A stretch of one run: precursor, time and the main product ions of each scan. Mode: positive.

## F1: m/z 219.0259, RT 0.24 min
m/z 82.945; 100.0 / 84.081; 4.8 / 85.085; 6.5 / 86.993; 5.3 / 90.977; 21.5 / 130.047; 4.1 / 152.075; 4.7 / 158.012; 5.1 / 159.050; 40.7 / 177.061; 19.8 / 180.903; 7.0 / 219.026; 36.4.

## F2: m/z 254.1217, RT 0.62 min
m/z 70.066; 4.3 / 98.060; 3.8 / 120.081; 25.2 / 121.084; 47.9 / 125.071; 4.9 / 167.117; 11.1 / 194.128; 12.1 / 195.112; 100.0 / 237.134; 5.4 / 254.123; 3.2.

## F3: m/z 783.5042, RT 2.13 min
m/z 86.097; 65.3 / 120.081; 100.0 / 233.165; 82.9 / 245.187; 9.0 / 261.160; 50.2 / 392.214; 4.8 / 392.256; 56.5.

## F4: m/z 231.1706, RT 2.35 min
m/z 55.055; 3.9 / 69.071; 3.4 / 72.082; 96.2 / 86.097; 100.0 / 132.102; 6.9 / 144.045; 9.6 / 161.071; 3.0 / 185.165; 3.9 / 213.102; 6.9 / 231.170; 10.7.

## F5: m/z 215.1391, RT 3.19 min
m/z 70.066; 100.0 / 72.081; 4.0 / 116.071; 5.9 / 187.123; 3.6 / 215.139; 29.4.

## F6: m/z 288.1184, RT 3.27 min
m/z 57.991; 2.2 / 62.982; 10.9 / 69.980; 2.4 / 113.060; 4.8 / 114.063; 3.1 / 142.965; 2.3 / 175.118; 2.6 / 176.066; 2.8 / 216.133; 9.8 / 288.118; 100.0.

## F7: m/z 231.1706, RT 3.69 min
m/z 55.055; 4.6 / 72.082; 97.6 / 86.097; 100.0 / 132.102; 6.4 / 231.171; 11.6.

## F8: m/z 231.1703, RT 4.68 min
m/z 55.055; 3.0 / 69.071; 4.3 / 72.082; 100.0 / 86.097; 87.0 / 132.102; 4.7 / 231.171; 14.8.

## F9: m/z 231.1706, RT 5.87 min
m/z 55.055; 4.7 / 72.082; 100.0 / 86.097; 91.6 / 132.102; 6.1 / 231.171; 12.4.

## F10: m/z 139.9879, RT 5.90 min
m/z 57.045; 4.3 / 57.936; 13.6 / 58.030; 17.1 / 70.066; 3.5 / 71.061; 4.7 / 72.045; 5.3 / 74.097; 38.0 / 94.066; 4.2 / 98.072; 100.0 / 98.984; 9.4 / 99.056; 74.5 / 114.089; 3.5 / 116.972; 90.5 / 122.072; 43.1.

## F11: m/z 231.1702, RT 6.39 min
m/z 55.055; 3.5 / 69.071; 3.4 / 72.082; 100.0 / 86.097; 99.0 / 118.087; 3.2 / 132.102; 6.1 / 185.165; 3.9 / 231.171; 11.8.

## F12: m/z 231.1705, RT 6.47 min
m/z 55.055; 4.2 / 69.071; 3.9 / 72.082; 100.0 / 86.097; 98.0 / 132.102; 6.7 / 185.164; 3.7 / 231.171; 10.7.

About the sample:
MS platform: Q Exactive Focus
Preparation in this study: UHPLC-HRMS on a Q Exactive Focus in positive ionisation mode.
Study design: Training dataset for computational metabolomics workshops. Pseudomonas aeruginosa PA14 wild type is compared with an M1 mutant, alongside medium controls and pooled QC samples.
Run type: medium control
Method: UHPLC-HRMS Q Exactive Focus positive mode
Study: PA M1 PA14 dataset workshop material
